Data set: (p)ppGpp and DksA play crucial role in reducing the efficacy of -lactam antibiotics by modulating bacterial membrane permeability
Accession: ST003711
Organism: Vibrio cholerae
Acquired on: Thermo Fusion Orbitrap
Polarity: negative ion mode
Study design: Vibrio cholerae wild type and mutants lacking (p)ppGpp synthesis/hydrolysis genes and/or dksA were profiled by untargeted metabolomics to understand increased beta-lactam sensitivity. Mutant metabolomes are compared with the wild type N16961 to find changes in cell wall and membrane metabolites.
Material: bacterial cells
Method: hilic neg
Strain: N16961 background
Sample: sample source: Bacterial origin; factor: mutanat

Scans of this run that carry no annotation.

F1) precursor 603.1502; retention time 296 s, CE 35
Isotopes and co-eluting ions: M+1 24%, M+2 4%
133.0154 ... 2
150.0417 ... 46
245.0426 ... 2
282.0841 ... 100
283.0874 ... 8
284.0889 ... 4
320.0575 ... 16

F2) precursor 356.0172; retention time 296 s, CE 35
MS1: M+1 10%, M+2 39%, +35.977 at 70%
107.0359 ... 4
108.0198 ... 4
122.0198 ... 2
133.0153 ... 16
134.8942 ... 5
141.1564 ... 2
150.0417 ... 100
151.0451 ... 3
160.9400 ... 2
198.0042 ... 3
272.1925 ... 3
282.0842 ... 66
283.0877 ... 3
333.8438 ... 3

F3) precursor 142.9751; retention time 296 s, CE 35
59.0135 ... 100

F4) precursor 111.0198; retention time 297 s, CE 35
51.6434 ... 27
79.2106 ... 26
79.7540 ... 25
81.1605 ... 23
83.5344 ... 25
111.0194 ... 100

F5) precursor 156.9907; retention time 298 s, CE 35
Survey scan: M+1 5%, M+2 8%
59.0135 ... 100

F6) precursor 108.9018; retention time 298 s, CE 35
53.9189 ... 82
56.5241 ... 89
62.3381 ... 78
68.0490 ... 100
79.0269 ... 81

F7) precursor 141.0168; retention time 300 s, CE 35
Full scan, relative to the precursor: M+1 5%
59.0135 ... 100

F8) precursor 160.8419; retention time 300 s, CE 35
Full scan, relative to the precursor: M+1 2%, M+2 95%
59.0135 ... 19
89.9393 ... 13
109.9471 ... 12
160.8416 ... 100

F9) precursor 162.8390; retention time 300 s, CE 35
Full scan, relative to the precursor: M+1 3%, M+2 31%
51.0253 ... 11
53.9902 ... 9
61.9880 ... 14
64.9132 ... 10
90.9797 ... 10
93.0586 ... 12
127.9831 ... 11
162.8386 ... 100

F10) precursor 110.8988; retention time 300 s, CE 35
80.9212 ... 83
83.9096 ... 100
100.0053 ... 94

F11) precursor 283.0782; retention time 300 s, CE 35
61.9880 ... 100
108.0197 ... 4
133.0151 ... 15
134.0124 ... 2
134.0183 ... 7
150.0417 ... 36
151.0255 ... 5
151.0384 ... 6
151.0449 ... 21

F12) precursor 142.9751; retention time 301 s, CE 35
59.0135 ... 100

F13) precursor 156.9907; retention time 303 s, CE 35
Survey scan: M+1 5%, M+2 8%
59.0135 ... 100

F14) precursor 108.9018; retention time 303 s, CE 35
53.0784 ... 91
55.3585 ... 79
60.2925 ... 79
65.7833 ... 79
66.8248 ... 83
75.7591 ... 100
97.4512 ... 77

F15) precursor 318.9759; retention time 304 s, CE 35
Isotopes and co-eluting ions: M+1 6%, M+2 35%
78.9587 ... 48
92.9276 ... 4
94.9245 ... 7
96.9691 ... 4
133.0150 ... 6
150.0417 ... 32
151.0451 ... 3
152.9954 ... 64
159.1701 ... 3
171.0058 ... 24
245.0428 ... 100
282.0845 ... 14
282.8785 ... 3
283.0871 ... 5

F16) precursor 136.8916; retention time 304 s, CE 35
78.1122 ... 11
85.0757 ... 11
93.0341 ... 22
99.9252 ... 34
124.0232 ... 12
136.8914 ... 100

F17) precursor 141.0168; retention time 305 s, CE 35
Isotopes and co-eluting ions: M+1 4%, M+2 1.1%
59.0135 ... 100

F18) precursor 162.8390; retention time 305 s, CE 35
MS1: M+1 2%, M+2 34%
51.0305 ... 7
51.3064 ... 7
52.2859 ... 8
56.1918 ... 8
57.5877 ... 8
112.9966 ... 9
134.2322 ... 8
162.8386 ... 100

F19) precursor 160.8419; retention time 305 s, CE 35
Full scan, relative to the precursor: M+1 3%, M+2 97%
59.0135 ... 14
86.0274 ... 6
88.8881 ... 7
108.0318 ... 7
160.8416 ... 100

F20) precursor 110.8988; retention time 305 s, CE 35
56.1718 ... 86
65.6297 ... 78
70.8870 ... 85
79.7320 ... 98
93.1645 ... 83
93.7400 ... 83
103.1343 ... 100

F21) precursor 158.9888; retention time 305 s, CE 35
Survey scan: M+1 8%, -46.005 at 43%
59.0135 ... 100
60.0168 ... 4
61.0176 ... 6

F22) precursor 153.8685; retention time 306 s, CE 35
50.4666 ... 20
61.6587 ... 20
63.0250 ... 22
77.8408 ... 22
97.8624 ... 20
149.3643 ... 21
153.8681 ... 100

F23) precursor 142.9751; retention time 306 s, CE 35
59.0135 ... 100

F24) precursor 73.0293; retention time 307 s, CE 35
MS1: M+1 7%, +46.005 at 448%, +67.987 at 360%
55.1235 ... 95
55.3847 ... 85
55.3863 ... 79
55.9613 ... 78
56.4526 ... 81
56.7557 ... 78
58.9096 ... 85
58.9755 ... 78
59.8844 ... 79
62.1207 ... 100
64.1513 ... 87
66.1875 ... 77
69.0819 ... 92
71.3780 ... 96

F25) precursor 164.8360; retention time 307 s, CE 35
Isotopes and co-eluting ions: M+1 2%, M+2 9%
66.0105 ... 24
85.1089 ... 20
121.0289 ... 39
158.1458 ... 28
160.9496 ... 23
164.8360 ... 100

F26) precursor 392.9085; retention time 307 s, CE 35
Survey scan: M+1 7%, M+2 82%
78.9587 ... 16
92.9275 ... 14
94.9245 ... 14
108.9015 ... 25
110.8990 ... 4
152.9953 ... 47
171.0063 ... 23
191.8275 ... 4
194.9083 ... 4
245.0428 ... 100
282.0843 ... 9
328.2416 ... 4
328.6829 ... 4
338.3844 ... 4

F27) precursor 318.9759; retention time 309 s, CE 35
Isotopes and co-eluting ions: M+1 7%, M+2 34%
78.9587 ... 41
92.9277 ... 8
94.9248 ... 13
96.9693 ... 3
108.9014 ... 3
133.0153 ... 8
150.0417 ... 47
151.0391 ... 2
151.0452 ... 8
152.9954 ... 67
171.0060 ... 26
245.0428 ... 100
282.0840 ... 43
283.0873 ... 17

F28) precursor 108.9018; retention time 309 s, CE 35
57.4372 ... 100
64.4427 ... 79
78.1353 ... 94
97.5504 ... 87

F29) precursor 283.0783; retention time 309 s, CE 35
61.9880 ... 100
78.9372 ... 8
107.0356 ... 15
133.0150 ... 48
133.9019 ... 9
134.0184 ... 25
150.0417 ... 93
151.0389 ... 17
151.0449 ... 55
230.9608 ... 10

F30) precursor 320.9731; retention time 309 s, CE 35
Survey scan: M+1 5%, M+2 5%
57.9676 ... 7
78.9587 ... 51
82.8693 ... 6
87.0239 ... 6
87.1095 ... 8
94.9247 ... 9
96.9693 ... 9
133.0153 ... 10
150.0416 ... 12
152.9955 ... 65
171.0056 ... 24
202.8951 ... 7
245.0429 ... 100
269.7960 ... 6

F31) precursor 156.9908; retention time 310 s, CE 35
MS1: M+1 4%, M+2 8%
59.0135 ... 100

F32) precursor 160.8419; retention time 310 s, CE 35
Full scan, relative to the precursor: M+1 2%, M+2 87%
59.0134 ... 18
62.0148 ... 7
66.0108 ... 8
70.9471 ... 8
160.8417 ... 100

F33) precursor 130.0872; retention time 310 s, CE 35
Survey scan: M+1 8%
62.7181 ... 9
65.6405 ... 10
69.1235 ... 10
81.0485 ... 11
81.9594 ... 11
126.3508 ... 10
130.0869 ... 100

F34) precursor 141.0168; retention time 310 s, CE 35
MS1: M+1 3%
59.0135 ... 100

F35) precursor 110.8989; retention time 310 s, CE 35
54.7850 ... 100
55.6730 ... 90
56.1244 ... 97
91.2009 ... 95

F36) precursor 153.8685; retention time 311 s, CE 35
57.9364 ... 16
73.0438 ... 17
105.8763 ... 16
117.0117 ... 18
152.0913 ... 17
153.8681 ... 100

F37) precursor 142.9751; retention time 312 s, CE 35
59.0135 ... 100

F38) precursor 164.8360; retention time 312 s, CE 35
53.0121 ... 23
62.0392 ... 31
121.0288 ... 41
128.9844 ... 27
164.8358 ... 100

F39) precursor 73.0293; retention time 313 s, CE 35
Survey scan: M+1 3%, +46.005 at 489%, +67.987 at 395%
57.8894 ... 100

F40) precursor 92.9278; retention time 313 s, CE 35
59.0135 ... 69
61.9849 ... 47
65.0141 ... 100
86.9748 ... 49

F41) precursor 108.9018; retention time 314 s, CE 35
53.5312 ... 89
68.0328 ... 86
95.6793 ... 86
100.6571 ... 100

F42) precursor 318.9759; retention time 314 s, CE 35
51.0823 ... 12
74.0693 ... 13
78.9585 ... 46
92.9275 ... 40
94.9247 ... 63
150.0416 ... 65
152.9952 ... 90
171.0057 ... 34
204.0956 ... 12
245.0428 ... 100
282.0837 ... 18
299.0547 ... 12

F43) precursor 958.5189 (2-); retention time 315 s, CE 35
78.9587 ... 100
88.0398 ... 4
96.9691 ... 8
128.0345 ... 4
157.9170 ... 9
158.9254 ... 17
173.5441 ... 7
225.9792 ... 5
288.1197 ... 5
442.1935 ... 12
585.2529 ... 4
603.2637 ... 20
908.6249 ... 5
958.5181 ... 21

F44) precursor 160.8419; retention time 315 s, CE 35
59.0134 ... 6
105.9693 ... 5
116.1254 ... 5
151.0403 ... 7
160.8417 ... 100

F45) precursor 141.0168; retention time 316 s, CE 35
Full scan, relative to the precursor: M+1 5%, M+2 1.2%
59.0135 ... 100

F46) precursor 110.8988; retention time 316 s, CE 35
52.2235 ... 88
52.2249 ... 72
53.2602 ... 99
55.6716 ... 89
56.9939 ... 81
65.8539 ... 86
66.8840 ... 79
86.7628 ... 100
95.1613 ... 96

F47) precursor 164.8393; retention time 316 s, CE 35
66.0741 ... 24
71.8952 ... 21
80.9066 ... 21
92.0585 ... 21
93.8975 ... 20
121.0292 ... 30
160.8048 ... 25
164.8356 ... 100

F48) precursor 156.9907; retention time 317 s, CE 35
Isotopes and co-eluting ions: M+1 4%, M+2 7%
59.0135 ... 100

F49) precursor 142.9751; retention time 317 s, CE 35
59.0135 ... 100

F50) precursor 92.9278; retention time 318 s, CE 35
53.6261 ... 74
57.4283 ... 72
57.7872 ... 64
59.0134 ... 77
65.0141 ... 100
66.5797 ... 73
67.5394 ... 64
72.0871 ... 66
84.2538 ... 72
85.4682 ... 65
86.6665 ... 65

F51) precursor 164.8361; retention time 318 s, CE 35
51.0619 ... 12
52.3941 ... 13
53.8624 ... 12
65.2375 ... 13
70.3009 ... 13
90.4244 ... 13
110.2322 ... 14
121.0289 ... 30
123.4030 ... 13
124.4180 ... 11
164.8353 ... 100

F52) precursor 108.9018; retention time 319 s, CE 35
57.1354 ... 82
62.6773 ... 100
97.2670 ... 91

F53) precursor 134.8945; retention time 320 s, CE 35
59.0133 ... 12
62.9961 ... 9
99.9256 ... 53
134.8941 ... 100

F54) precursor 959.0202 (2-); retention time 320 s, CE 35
78.9587 ... 100
88.0398 ... 6
96.9689 ... 7
128.0348 ... 5
157.9170 ... 9
158.9250 ... 13
225.9790 ... 6
442.1930 ... 19
460.2052 ... 4
535.1867 ... 4
603.2632 ... 19
907.6122 ... 7
925.6271 ... 3
959.0195 ... 19

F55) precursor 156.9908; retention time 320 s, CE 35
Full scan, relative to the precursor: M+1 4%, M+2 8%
59.0135 ... 100

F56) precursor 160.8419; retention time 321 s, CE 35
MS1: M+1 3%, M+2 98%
54.3004 ... 7
56.0887 ... 8
59.0134 ... 13
60.0167 ... 8
79.2904 ... 7
99.3280 ... 8
160.8416 ... 100

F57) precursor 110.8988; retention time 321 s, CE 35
52.2055 ... 93
54.5591 ... 90
61.4442 ... 79
64.8617 ... 100
65.4553 ... 95
66.7314 ... 90
83.6558 ... 86
94.1274 ... 87
95.9951 ... 84
101.3263 ... 82
103.8076 ... 97

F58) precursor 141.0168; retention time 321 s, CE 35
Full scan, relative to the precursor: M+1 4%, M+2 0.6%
59.0135 ... 100

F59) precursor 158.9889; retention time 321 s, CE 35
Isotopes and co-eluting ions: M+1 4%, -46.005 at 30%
59.0135 ... 100
60.0168 ... 2
61.0176 ... 5

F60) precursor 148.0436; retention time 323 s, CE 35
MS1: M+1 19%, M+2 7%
57.1706 ... 100
60.2902 ... 88
66.7542 ... 77
68.4243 ... 87
98.3541 ... 84
102.5078 ... 93
107.4024 ... 97
107.5796 ... 91
140.3579 ... 90

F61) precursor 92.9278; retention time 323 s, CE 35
52.5596 ... 39
55.6294 ... 33
62.1610 ... 36
65.0140 ... 100
68.0716 ... 32
68.3022 ... 35
71.3012 ... 41
71.4685 ... 42
88.4230 ... 32

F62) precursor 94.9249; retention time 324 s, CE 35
57.7938 ... 100
61.2631 ... 88
75.5176 ... 91

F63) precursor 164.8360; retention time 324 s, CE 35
51.0530 ... 37
59.9040 ... 39
63.0120 ... 33
71.0432 ... 33
121.0291 ... 60
143.8182 ... 31
149.9808 ... 30
149.9881 ... 42
150.0087 ... 38
150.0158 ... 31
164.8355 ... 100

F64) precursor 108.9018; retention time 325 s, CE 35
50.1974 ... 79
53.7353 ... 95
53.9323 ... 98
55.2737 ... 84
55.7565 ... 90
58.4263 ... 97
60.2553 ... 82
65.1538 ... 100
100.1357 ... 92

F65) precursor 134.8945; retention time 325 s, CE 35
59.0133 ... 49
92.0248 ... 44
99.9252 ... 58
107.0356 ... 29
134.8942 ... 100

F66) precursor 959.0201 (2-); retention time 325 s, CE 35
78.9587 ... 100
88.0401 ... 5
96.9690 ... 7
128.0346 ... 5
157.9174 ... 13
158.9248 ... 16
173.5547 ... 6
207.0767 ... 6
442.1936 ... 17
460.2047 ... 5
603.2632 ... 23
604.2687 ... 5
907.6166 ... 6
959.0179 ... 21

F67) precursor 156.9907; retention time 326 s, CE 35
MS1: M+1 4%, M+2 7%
59.0135 ... 100

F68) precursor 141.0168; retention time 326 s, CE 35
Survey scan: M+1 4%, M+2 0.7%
59.0135 ... 100

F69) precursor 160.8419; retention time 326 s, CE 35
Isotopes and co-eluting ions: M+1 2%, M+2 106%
50.7454 ... 21
53.1063 ... 17
59.0133 ... 57
63.4990 ... 19
64.1442 ... 17
160.8417 ... 100

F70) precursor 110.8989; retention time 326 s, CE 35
50.8613 ... 88
62.3488 ... 98
72.8755 ... 100
105.7682 ... 87

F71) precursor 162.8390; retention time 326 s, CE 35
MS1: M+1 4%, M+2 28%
51.0619 ... 16
61.2083 ... 19
61.9879 ... 25
63.3607 ... 15
69.6343 ... 16
76.4207 ... 16
85.4674 ... 17
144.5290 ... 16
162.8386 ... 100

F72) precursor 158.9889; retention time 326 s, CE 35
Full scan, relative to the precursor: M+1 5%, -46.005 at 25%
59.0135 ... 100
60.0167 ... 3
61.0175 ... 2

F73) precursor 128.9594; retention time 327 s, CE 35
53.1907 ... 81
53.2904 ... 89
54.7106 ... 77
60.3811 ... 88
62.8171 ... 91
69.0995 ... 83
75.4561 ... 83
85.1427 ... 72
87.0959 ... 100
95.7846 ... 88
107.1835 ... 86
112.1043 ... 92
127.2875 ... 84

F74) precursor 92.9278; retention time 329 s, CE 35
51.5604 ... 47
52.1559 ... 52
59.0134 ... 71
60.4019 ... 52
62.5417 ... 50
65.0140 ... 100
85.2769 ... 48
86.6630 ... 48

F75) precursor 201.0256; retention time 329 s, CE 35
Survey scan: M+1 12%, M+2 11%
59.0135 ... 100
77.9960 ... 11
91.9505 ... 10
149.9754 ... 12
149.9825 ... 16
149.9897 ... 15
150.0040 ... 16
150.0113 ... 15
164.8355 ... 64
166.8325 ... 17
193.8083 ... 12

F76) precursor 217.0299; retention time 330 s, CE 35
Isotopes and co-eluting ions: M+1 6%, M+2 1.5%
59.0135 ... 100
82.0135 ... 3
120.9511 ... 2
174.9920 ... 29

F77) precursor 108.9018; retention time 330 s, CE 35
68.5476 ... 84
70.7513 ... 75
78.7128 ... 100
80.5905 ... 84
90.4233 ... 83
102.7593 ... 94

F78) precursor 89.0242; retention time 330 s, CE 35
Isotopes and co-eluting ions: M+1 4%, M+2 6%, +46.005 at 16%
55.4054 ... 21
59.9189 ... 22
70.0664 ... 22
73.5557 ... 25
78.1800 ... 23
89.0238 ... 100

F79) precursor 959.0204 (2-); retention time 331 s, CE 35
78.9587 ... 100
88.0399 ... 5
96.9690 ... 5
127.0508 ... 4
128.0346 ... 4
157.9174 ... 9
158.9249 ... 20
163.0872 ... 3
207.0764 ... 5
442.1939 ... 14
603.2628 ... 19
604.2659 ... 6
907.6166 ... 6
959.0141 ... 16

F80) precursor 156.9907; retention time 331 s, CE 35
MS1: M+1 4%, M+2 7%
59.0135 ... 100

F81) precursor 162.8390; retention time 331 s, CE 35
57.0040 ... 24
101.1209 ... 30
117.9881 ... 28
162.8385 ... 100

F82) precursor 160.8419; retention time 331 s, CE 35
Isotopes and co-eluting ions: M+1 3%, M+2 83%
55.0111 ... 34
59.0134 ... 65
60.0166 ... 28
63.0135 ... 25
160.8417 ... 100

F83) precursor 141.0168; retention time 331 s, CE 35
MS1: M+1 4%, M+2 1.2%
59.0135 ... 100

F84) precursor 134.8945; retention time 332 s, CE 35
59.0135 ... 25
63.0729 ... 13
92.0252 ... 14
99.9253 ... 34
107.0356 ... 17
134.8941 ... 100

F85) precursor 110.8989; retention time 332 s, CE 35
51.7731 ... 91
65.6871 ... 85
65.9219 ... 100
73.7058 ... 85
96.9666 ... 79
100.6129 ... 99
102.4163 ... 94

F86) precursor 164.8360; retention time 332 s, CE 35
53.6140 ... 27
60.3220 ... 31
68.6246 ... 33
71.3669 ... 27
71.5262 ... 33
75.0083 ... 46
79.3624 ... 30
83.3371 ... 32
87.4383 ... 27
121.0291 ... 100
129.6108 ... 30
150.5024 ... 28
151.7642 ... 32
164.8354 ... 48

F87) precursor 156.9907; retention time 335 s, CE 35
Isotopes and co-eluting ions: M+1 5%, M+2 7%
59.0135 ... 100

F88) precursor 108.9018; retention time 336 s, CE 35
55.7594 ... 93
69.1537 ... 100
82.9573 ... 84
103.7326 ... 90
105.7525 ... 88

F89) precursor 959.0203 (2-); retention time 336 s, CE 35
78.9587 ... 100
96.9691 ... 8
157.9173 ... 8
158.9248 ... 17
207.0766 ... 8
245.0425 ... 21
249.1028 ... 7
328.4715 ... 7
442.1939 ... 15
600.7735 ... 7
603.2615 ... 13
787.5064 ... 8
959.0187 ... 22
1379.9702 ... 7

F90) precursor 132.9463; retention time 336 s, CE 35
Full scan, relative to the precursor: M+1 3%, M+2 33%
58.0692 ... 25
59.0134 ... 100
63.0834 ... 23
86.1079 ... 23

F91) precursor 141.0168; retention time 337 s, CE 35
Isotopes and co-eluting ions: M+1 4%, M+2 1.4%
59.0135 ... 100
